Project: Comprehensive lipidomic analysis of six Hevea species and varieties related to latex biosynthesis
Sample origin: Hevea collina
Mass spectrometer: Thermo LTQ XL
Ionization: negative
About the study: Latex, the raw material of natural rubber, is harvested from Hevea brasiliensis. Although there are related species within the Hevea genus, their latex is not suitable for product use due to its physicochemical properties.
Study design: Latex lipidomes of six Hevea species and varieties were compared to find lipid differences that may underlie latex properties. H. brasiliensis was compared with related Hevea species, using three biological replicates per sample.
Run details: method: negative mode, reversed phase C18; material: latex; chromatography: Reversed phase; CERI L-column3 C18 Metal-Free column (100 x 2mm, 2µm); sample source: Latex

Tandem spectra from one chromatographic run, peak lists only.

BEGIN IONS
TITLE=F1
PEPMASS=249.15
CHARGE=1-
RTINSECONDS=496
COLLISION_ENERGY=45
159.72 100
185.35 97
111.72 96
116.09 95
164.91 89
END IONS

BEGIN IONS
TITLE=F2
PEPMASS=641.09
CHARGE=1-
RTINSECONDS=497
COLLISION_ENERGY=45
161.46 100
194.64 83
568.26 81
109.21 81
441.71 79
601.71 78
143.83 76
107.66 73
137.72 73
526.30 73
161.75 71
192.32 69
451.67 69
END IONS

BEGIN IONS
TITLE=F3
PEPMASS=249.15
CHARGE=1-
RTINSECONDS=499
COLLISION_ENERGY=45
249.15 100
223.80 45
195.52 43
142.34 43
100.70 42
228.69 40
180.91 38
215.78 38
155.30 38
137.14 34
END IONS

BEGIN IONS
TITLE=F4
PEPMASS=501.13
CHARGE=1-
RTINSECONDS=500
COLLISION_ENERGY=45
501.13 100
301.27 19
174.98 19
470.45 18
152.94 17
398.57 17
100.64 17
355.54 17
192.20 16
110.80 16
446.52 16
105.26 15
END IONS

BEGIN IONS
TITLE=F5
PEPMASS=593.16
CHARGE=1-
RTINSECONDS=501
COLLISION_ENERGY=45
593.16 100
514.43 37
103.32 31
368.55 31
162.60 30
339.99 29
249.23 28
124.19 27
180.83 27
187.94 27
343.24 27
504.99 27
128.31 26
260.59 26
END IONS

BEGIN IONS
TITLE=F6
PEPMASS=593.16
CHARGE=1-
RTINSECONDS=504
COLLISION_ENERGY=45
593.16 100
160.77 33
387.37 32
374.88 31
485.47 30
204.78 29
268.96 28
351.10 27
234.65 27
128.45 27
169.00 27
248.20 26
143.95 24
240.53 24
109.50 24
END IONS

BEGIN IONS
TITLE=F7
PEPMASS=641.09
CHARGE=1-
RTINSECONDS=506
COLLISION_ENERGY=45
275.05 100
146.15 93
269.14 89
257.93 85
555.88 82
357.52 82
344.87 80
130.52 75
142.37 75
154.86 74
113.86 73
105.28 73
333.77 71
409.45 69
148.69 63
END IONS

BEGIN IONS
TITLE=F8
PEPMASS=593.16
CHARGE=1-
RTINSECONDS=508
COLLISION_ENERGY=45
593.16 100
498.11 28
131.98 28
309.27 26
119.49 24
146.98 23
474.95 23
542.28 23
132.54 22
164.05 21
564.44 21
112.47 20
END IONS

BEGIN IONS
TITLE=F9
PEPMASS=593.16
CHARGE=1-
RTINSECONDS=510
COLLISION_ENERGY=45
593.16 100
182.47 43
270.85 41
142.02 39
311.41 37
292.96 36
265.74 36
244.69 36
567.07 34
210.14 34
226.19 33
178.22 33
387.24 33
281.59 32
110.65 32
217.47 32
153.44 32
192.76 32
END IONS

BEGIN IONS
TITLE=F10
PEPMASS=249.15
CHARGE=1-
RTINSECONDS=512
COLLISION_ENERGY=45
188.24 100
201.71 97
109.85 97
124.03 97
118.95 87
246.77 82
158.97 76
114.40 75
231.37 75
116.16 72
END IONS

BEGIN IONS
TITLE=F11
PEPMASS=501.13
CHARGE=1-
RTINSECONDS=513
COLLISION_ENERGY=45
501.14 100
452.60 32
285.73 31
122.32 30
430.58 29
178.95 29
200.25 28
119.92 27
141.03 27
200.75 25
END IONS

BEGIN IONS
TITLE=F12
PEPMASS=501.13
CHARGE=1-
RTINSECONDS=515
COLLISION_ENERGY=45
501.13 100
103.05 20
189.92 18
361.86 18
100.83 18
107.20 17
136.09 17
153.54 17
155.45 17
293.58 17
294.73 16
223.41 16
208.12 16
112.27 15
106.34 13
END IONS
